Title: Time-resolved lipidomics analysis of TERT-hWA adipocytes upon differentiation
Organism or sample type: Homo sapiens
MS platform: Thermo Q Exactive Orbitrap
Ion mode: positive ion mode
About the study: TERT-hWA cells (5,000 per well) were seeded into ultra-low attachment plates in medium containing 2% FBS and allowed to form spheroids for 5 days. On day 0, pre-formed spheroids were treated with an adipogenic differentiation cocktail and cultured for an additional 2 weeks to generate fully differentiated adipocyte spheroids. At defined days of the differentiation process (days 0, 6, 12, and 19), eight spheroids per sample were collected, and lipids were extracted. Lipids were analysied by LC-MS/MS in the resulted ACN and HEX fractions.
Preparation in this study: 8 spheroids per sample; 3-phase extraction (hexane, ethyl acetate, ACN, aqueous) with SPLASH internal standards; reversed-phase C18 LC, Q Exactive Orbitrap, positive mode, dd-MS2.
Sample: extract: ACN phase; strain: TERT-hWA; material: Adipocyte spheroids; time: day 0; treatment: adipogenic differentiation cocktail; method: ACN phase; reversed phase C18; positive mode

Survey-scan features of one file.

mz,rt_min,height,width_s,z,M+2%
500.787,2.42,1.9e4,35,-,-
262.888,2.46,1.0e5,225,-,-
720.490,2.46,9.4e4,11,-,-
453.399,2.46,8.0e4,13,-,-
429.319,2.46,7.6e4,13,-,-
454.375,2.46,5.7e4,22,-,-
790.589,2.46,4.4e4,46,-,-
334.295,2.46,3.8e4,46,-,-
834.616,2.46,3.0e4,32,-,-
366.264,2.46,3.0e4,22,-,-
273.221,2.46,2.3e4,19,-,-
360.238,2.46,2.3e4,72,-,-
323.190,2.46,2.2e4,48,-,-
418.295,2.51,9.1e4,8,-,-
480.354,2.51,7.6e4,169,-,-
584.438,2.51,7.3e4,8,-,-
358.368,2.51,5.5e4,11,-,-
322.273,2.51,3.2e4,16,-,-
326.254,2.51,2.1e4,35,-,-
820.600,2.55,1.4e5,8,-,-
453.326,2.55,1.1e5,1612,-,-
294.866,2.55,6.5e4,180,-,-
424.897,2.55,5.9e4,340,-,-
412.306,2.55,5.1e4,13,-,-
410.348,2.55,5.1e4,13,-,-
570.357,2.55,4.1e4,11,-,-
448.840,2.55,3.6e4,27,-,-
504.785,2.55,2.1e4,51,-,-
388.343,2.55,2.1e4,21,-,-
293.248,2.55,2.0e4,19,-,-
251.128,2.55,1.9e4,30,-,-
375.845,2.55,1.7e4,13,-,-
288.922,2.59,1.3e5,217,-,-
540.412,2.59,1.0e5,11,-,-
340.249,2.59,6.6e4,13,-,-
368.280,2.59,6.4e4,16,-,-
524.299,2.59,6.3e4,13,-,-
356.389,2.59,6.2e4,13,-,-
309.204,2.59,5.8e4,16,-,-
336.290,2.59,4.4e4,59,-,-
348.311,2.59,3.9e4,19,-,-
310.851,2.59,3.6e4,145,-,-
644.832,2.59,2.4e4,64,-,-
360.209,2.59,2.1e4,67,-,-
319.224,2.59,1.8e4,19,-,-
341.267,2.64,6.5e4,11,-,-
366.322,2.64,3.4e4,19,-,-
311.221,2.64,3.0e4,19,-,-
496.827,2.64,2.6e4,72,-,-
426.802,2.64,2.3e4,48,-,-
298.245,2.64,2.1e4,27,-,-
496.385,2.68,1.2e5,13,-,-
380.280,2.68,1.1e5,13,-,-
385.179,2.68,6.3e4,21,-,-
746.563,2.68,6.2e4,46,-,-
352.249,2.68,6.2e4,11,-,-
504.307,2.68,5.9e4,13,-,-
294.192,2.68,2.2e4,40,-,-
331.224,2.73,1.4e5,13,-,-
354.301,2.73,1.3e5,13,-,-
285.243,2.73,3.1e4,56,-,-
276.262,2.73,2.6e4,13,-,-
307.190,2.73,2.1e4,11,-,-
326.269,2.77,1.2e5,13,-,-
702.537,2.77,8.0e4,62,-,-
432.799,2.77,3.1e4,195,-,-
276.217,2.77,2.5e4,27,-,-
537.167,2.77,2.4e4,96,-,-
554.785,2.77,2.2e4,62,-,-
302.269,2.77,1.9e4,22,-,-
452.358,2.82,1.5e5,13,-,-
304.895,2.82,1.2e5,289,-,-
298.347,2.82,4.9e4,171,-,-
516.389,2.82,3.9e4,16,-,-
514.814,2.82,2.0e4,16,-,-
406.784,2.82,2.0e4,27,-,-
264.929,2.82,1.8e4,24,-,-
284.870,2.86,1.3e5,257,-,-
452.338,2.86,1.1e5,123,-,-
508.342,2.86,7.3e4,16,-,-
546.357,2.91,5.6e4,14,-,-
418.353,2.91,4.3e4,11,-,-
498.827,2.91,3.9e4,243,-,-
482.856,2.91,3.4e4,201,-,-
472.364,2.91,2.9e4,16,-,-
573.849,2.91,2.1e4,30,-,-
287.201,2.91,1.9e4,16,-,-
343.227,2.95,1.3e5,8,-,-
380.199,2.95,4.6e4,56,-,-
385.154,2.95,4.0e4,107,-,-
436.364,2.95,3.4e4,13,-,-
315.232,2.95,3.1e4,11,-,-
428.338,2.95,2.9e4,16,-,-
285.064,2.95,2.9e4,118,-,-
321.241,2.95,2.7e4,24,-,-
408.781,2.95,2.1e4,54,-,-
272.945,2.95,2.1e4,32,-,-
406.245,2.95,2.0e4,43,-,-
283.176,2.95,1.8e4,22,-,-
378.301,3.00,4.6e4,13,-,-
414.868,3.00,4.4e4,211,-,-
384.311,3.00,3.3e4,14,-,-
400.343,3.04,1.2e5,16,-,-
416.813,3.04,5.1e4,441,-,-
659.514,3.04,4.2e4,80,-,-
703.540,3.04,3.2e4,59,-,-
392.266,3.04,2.0e4,43,-,-
399.359,3.09,1.2e5,11,-,-
468.816,3.09,2.8e4,67,-,-
344.244,3.09,1.8e4,16,-,-
428.374,3.13,4.5e4,21,-,-
550.844,3.13,2.4e4,27,-,-
750.795,3.13,2.3e4,30,-,-
313.236,3.13,2.2e4,35,-,-
501.265,3.18,8.6e4,8,-,-
401.233,3.18,6.6e4,19,-,-
615.488,3.18,5.8e4,99,-,-
536.803,3.18,2.3e4,38,-,-
466.375,3.18,2.3e4,22,-,-
271.116,3.18,2.2e4,38,-,-
376.191,3.22,1.6e5,13,-,-
560.416,3.22,7.9e4,11,-,-
394.296,3.22,3.5e4,53,-,-
366.264,3.22,2.9e4,27,-,-
323.190,3.22,2.3e4,27,-,-
538.800,3.22,2.1e4,64,-,-
376.319,3.27,1.2e5,13,-,-
329.245,3.27,1.1e5,8,-,-
571.462,3.27,9.3e4,96,-,-
348.311,3.27,7.6e4,13,-,-
320.280,3.27,7.3e4,13,-,-
457.234,3.27,2.7e4,35,-,-
313.214,3.27,2.5e4,29,-,-
301.901,3.27,2.5e4,40,-,-
267.159,3.27,2.5e4,53,-,-
399.395,3.31,1.2e5,13,-,-
518.323,3.31,8.0e4,13,-,-
356.910,3.31,7.6e4,254,-,-
508.857,3.31,5.7e4,310,-,-
446.291,3.31,4.8e4,13,-,-
280.097,3.31,3.2e4,222,-,-
528.437,3.31,2.5e4,16,-,-
330.228,3.31,2.4e4,99,-,-
284.207,3.31,2.3e4,80,-,-
687.357,3.35,1.3e5,11,-,-
516.391,3.35,9.0e4,13,-,-
609.341,3.35,8.4e4,13,-,-
671.331,3.35,6.0e4,13,-,-
530.326,3.35,4.6e4,16,-,-
422.348,3.35,3.7e4,35,-,-
273.221,3.35,2.8e4,27,-,-
304.176,3.35,2.6e4,120,-,-
371.316,3.35,2.3e4,16,-,-
292.212,3.35,2.2e4,40,-,-
306.192,3.35,2.1e4,61,-,-
550.376,3.40,1.6e5,16,-,-
529.433,3.40,1.6e5,19,-,-
374.303,3.40,1.2e5,13,-,-
397.379,3.40,1.2e5,13,-,-
567.356,3.40,9.7e4,13,-,-
544.338,3.40,8.7e4,16,-,-
527.387,3.40,7.5e4,16,-,-
755.344,3.40,7.2e4,11,-,-
409.293,3.40,5.6e4,19,-,-
677.328,3.40,5.6e4,11,-,-
649.348,3.40,5.4e4,11,-,-
555.397,3.40,4.6e4,11,-,-
251.164,3.40,2.8e4,72,-,-
360.238,3.40,2.5e4,64,-,-
308.207,3.40,2.2e4,70,-,-
450.322,3.44,1.0e5,139,-,-
432.370,3.44,5.9e4,19,-,-
276.119,3.44,5.5e4,571,-,-
466.411,3.44,4.8e4,67,-,-
290.135,3.44,2.6e4,19,-,-
276.181,3.44,2.6e4,19,-,-
486.346,3.49,1.5e5,11,-,-
311.256,3.49,1.2e5,78,-,-
531.316,3.49,9.4e4,11,-,-
418.317,3.49,6.3e4,16,-,-
290.277,3.49,4.7e4,70,-,-
379.361,3.49,4.5e4,128,-,-
356.316,3.49,3.6e4,21,-,-
295.957,3.49,2.7e4,137,-,-
430.265,3.49,2.7e4,67,-,-
400.234,3.49,1.9e4,13,-,-
472.364,3.53,1.1e5,11,-,-
401.269,3.53,8.1e4,8,-,-
448.364,3.53,7.9e4,8,-,-
477.358,3.53,7.2e4,16,-,-
273.139,3.53,3.8e4,233,-,-
287.155,3.53,2.4e4,107,-,-
364.176,3.53,2.3e4,56,-,-
328.358,3.57,1.5e5,222,1,-
618.362,3.57,6.8e4,8,-,-
457.234,3.57,3.2e4,22,-,-
536.803,3.57,2.5e4,32,-,-
391.108,3.57,2.3e4,70,-,-
422.385,3.62,1.1e5,80,1,-
614.332,3.62,8.4e4,13,-,-
377.326,3.62,6.0e4,83,-,-
566.814,3.62,3.3e4,187,-,-
526.315,3.66,1.0e5,13,-,-
539.320,3.66,4.9e4,13,-,-
358.295,3.66,2.7e4,16,-,-
346.295,3.66,2.7e4,19,-,-
376.234,3.66,2.3e4,115,-,-
333.300,3.71,1.1e5,107,-,-
428.338,3.71,1.0e5,14,-,-
456.230,3.71,9.6e4,144,-,-
411.172,3.71,5.1e4,179,-,-
389.269,3.71,3.3e4,27,-,-
644.832,3.71,2.6e4,67,-,-
554.786,3.71,2.1e4,16,-,-
267.121,3.75,2.6e4,78,-,-
578.349,3.80,1.3e5,8,-,-
760.579,3.80,1.1e5,8,-,-
301.900,3.80,2.8e4,27,-,-
568.401,3.85,6.7e4,11,-,-
325.272,3.85,2.8e4,59,-,-
340.212,3.85,2.5e4,14,-,-
716.553,3.89,1.4e5,11,-,-
482.361,3.89,2.8e4,16,-,-
777.545,3.93,1.2e5,8,-,-
438.299,3.93,1.2e5,13,-,-
539.050,3.93,8.3e4,11,3,-
510.355,3.93,6.4e4,19,-,-
509.699,3.98,1.6e5,11,-,-
524.375,3.98,1.2e5,11,-,-
488.395,3.98,1.1e5,11,-,-
372.882,3.98,1.1e5,241,-,-
384.311,3.98,7.5e4,13,-,-
430.841,3.98,5.6e4,209,-,-
488.374,3.98,5.0e4,19,-,-
344.316,3.98,5.0e4,27,-,-
360.851,3.98,4.9e4,441,-,-
453.341,3.98,4.2e4,97,-,-
401.411,3.98,3.9e4,59,-,-
560.873,3.98,3.7e4,174,-,-
378.839,3.98,3.6e4,169,-,-
275.237,3.98,3.1e4,99,-,-
314.306,3.98,3.0e4,88,-,-
659.514,3.98,2.5e4,13,-,-
755.532,4.02,1.4e5,11,2,-
299.258,4.02,5.1e4,30,-,-
375.067,4.02,4.2e4,158,-,-
285.064,4.02,3.8e4,80,-,-
307.857,4.02,3.6e4,190,-,-
261.222,4.02,3.6e4,91,-,-
283.152,4.02,3.4e4,24,-,-
550.844,4.02,3.1e4,32,-,-
373.238,4.07,1.6e5,11,-,-
447.249,4.07,1.5e5,13,-,-
425.267,4.07,1.2e5,13,-,-
355.282,4.07,2.9e4,61,-,-
408.260,4.07,2.7e4,43,-,-
334.837,4.07,2.7e4,24,-,-
818.782,4.07,2.6e4,27,-,-
292.864,4.11,5.4e4,527,-,-
676.456,4.16,3.7e4,22,-,-
378.335,4.16,3.4e4,51,-,-
430.235,4.25,5.8e4,14,-,-
356.353,4.25,4.6e4,203,-,-
576.845,4.25,4.6e4,222,-,-
422.348,4.25,2.7e4,46,-,-
328.285,4.29,2.9e4,32,-,-
340.212,4.29,2.5e4,29,-,-
446.826,4.29,2.4e4,21,-,-
504.370,4.34,9.0e4,11,-,-
354.337,4.34,7.7e4,19,-,-
326.305,4.34,6.5e4,11,-,-
428.374,4.34,5.8e4,21,-,-
332.243,4.34,2.5e4,24,-,-
564.815,4.34,2.2e4,13,-,-
399.179,4.34,2.1e4,21,-,-
358.332,4.38,7.8e4,96,-,-
371.101,4.38,7.2e4,13,-,-
385.379,4.38,5.6e4,11,-,-
330.300,4.38,5.0e4,193,-,-
442.828,4.38,3.2e4,198,-,-
299.147,4.38,2.3e4,35,-,-
335.256,4.42,2.8e4,27,-,-
634.802,4.42,2.8e4,24,-,-
441.300,4.47,1.0e5,13,-,-
650.442,4.47,9.7e4,13,-,-
688.764,4.47,2.2e4,13,-,-
641.837,4.51,2.3e4,19,-,-
355.227,4.56,7.7e4,16,-,-
391.342,4.56,5.9e4,35,-,-
550.388,4.56,3.5e4,11,-,-
420.260,4.56,3.0e4,40,-,-
498.277,4.56,2.4e4,19,-,-
425.306,4.60,1.2e5,11,-,-
1008.742,4.60,1.1e5,11,-,-
620.776,4.60,3.2e4,75,-,-
365.346,4.65,9.9e4,43,-,-
492.885,4.65,4.9e4,326,-,-
546.355,4.65,4.8e4,11,-,-
392.374,4.69,1.6e5,43,1,-
347.316,4.69,9.5e4,13,-,-
486.358,4.69,4.3e4,59,-,-
524.452,4.69,2.7e4,21,-,-
265.180,4.69,2.5e4,32,-,-
564.815,4.69,2.5e4,11,-,-
385.235,4.73,8.1e4,86,-,-
269.175,4.73,3.1e4,91,-,-
339.288,4.73,2.3e4,37,-,-
363.253,4.78,1.4e5,104,1,-
386.326,4.78,1.1e5,11,-,-
292.212,4.78,2.9e4,45,-,-
390.249,4.78,2.9e4,179,-,-
293.288,4.78,2.7e4,19,-,-
688.521,4.78,2.7e4,29,-,-
348.347,4.82,1.6e5,45,-,-
303.290,4.82,1.6e5,19,-,-
389.209,4.82,1.4e5,19,-,-
578.079,4.82,8.9e4,11,-,-
325.271,4.82,6.4e4,34,-,-
336.238,4.82,3.2e4,176,-,-
422.305,4.82,3.1e4,37,-,-
323.190,4.82,2.7e4,19,-,-
390.196,4.87,1.5e5,8,-,-
429.406,4.87,1.4e5,99,-,-
436.367,4.87,3.5e4,13,-,-
427.847,4.87,3.1e4,32,-,-
327.142,4.87,2.7e4,26,-,-
384.348,4.91,1.6e5,107,-,-
814.075,4.91,1.4e5,8,-,-
488.374,4.91,5.5e4,42,-,-
477.298,4.91,3.6e4,11,-,-
406.244,4.91,2.6e4,56,-,-
283.226,4.95,3.4e4,93,-,-
334.295,4.95,3.2e4,120,-,-
280.212,4.95,2.9e4,16,-,-
564.333,5.00,1.4e5,8,-,-
440.870,5.00,9.1e4,276,-,-
468.816,5.00,4.3e4,334,-,-
430.409,5.00,4.3e4,67,-,-
295.152,5.00,3.5e4,51,-,-
377.269,5.04,6.8e4,91,-,-
418.810,5.04,3.8e4,235,-,-
329.157,5.04,3.3e4,40,-,-
450.380,5.04,3.1e4,75,-,-
392.337,5.09,5.7e4,115,-,-
385.351,5.09,5.0e4,104,-,-
444.323,5.09,4.9e4,107,-,-
307.857,5.09,3.2e4,67,-,-
376.233,5.09,3.2e4,75,-,-
341.157,5.09,3.0e4,43,-,-
340.394,5.13,1.2e5,22,-,-
409.313,5.13,8.2e4,24,-,-
499.905,5.13,3.1e4,61,-,-
295.227,5.13,2.9e4,64,-,-
271.227,5.13,2.8e4,22,-,-
585.478,5.13,2.7e4,19,-,-
473.382,5.18,6.8e4,59,-,-
927.503,5.18,6.3e4,35,1,-
911.528,5.18,4.1e4,16,-,-
906.573,5.18,3.7e4,27,-,-
251.127,5.18,3.5e4,43,-,-
299.147,5.18,3.4e4,27,-,-
362.363,5.22,7.9e4,107,-,-
495.348,5.22,3.7e4,13,-,-
328.248,5.22,3.3e4,16,-,-
285.131,5.22,2.7e4,16,-,-
330.264,5.22,2.6e4,48,-,-
466.329,5.27,1.6e5,14,-,-
290.867,5.27,1.4e5,519,-,-
317.305,5.27,1.1e5,83,-,-
339.288,5.27,4.6e4,35,-,-
479.386,5.27,4.4e4,46,-,-
365.266,5.27,3.6e4,48,-,-
388.255,5.31,4.1e4,54,-,-
283.226,5.31,2.7e4,22,-,-
379.282,5.36,4.5e4,67,-,-
399.266,5.36,4.2e4,56,-,-
362.327,5.36,4.1e4,86,-,-
906.826,5.36,3.8e4,24,-,-
357.300,5.36,3.3e4,59,-,-
269.175,5.36,3.1e4,38,-,-
293.288,5.36,2.9e4,27,-,-
458.472,5.36,2.8e4,27,-,-
494.830,5.41,1.1e5,380,-,-
406.352,5.41,5.8e4,70,-,-
378.322,5.41,3.2e4,43,-,-
427.246,5.41,3.2e4,13,-,-
752.791,5.41,3.1e4,24,-,-
554.785,5.41,2.9e4,13,-,-
428.839,5.45,5.1e4,417,-,-
331.223,5.45,3.1e4,83,-,-
344.207,5.45,3.0e4,32,-,-
524.452,5.49,1.5e5,13,-,-
374.327,5.54,5.9e4,91,-,-
536.803,5.54,4.3e4,91,-,-
464.394,5.54,3.9e4,35,-,-
267.159,5.54,3.6e4,40,-,-
281.165,5.54,3.0e4,21,-,-
479.392,5.58,7.1e4,24,-,-
359.254,5.58,5.6e4,466,-,-
432.241,5.58,5.3e4,70,-,-
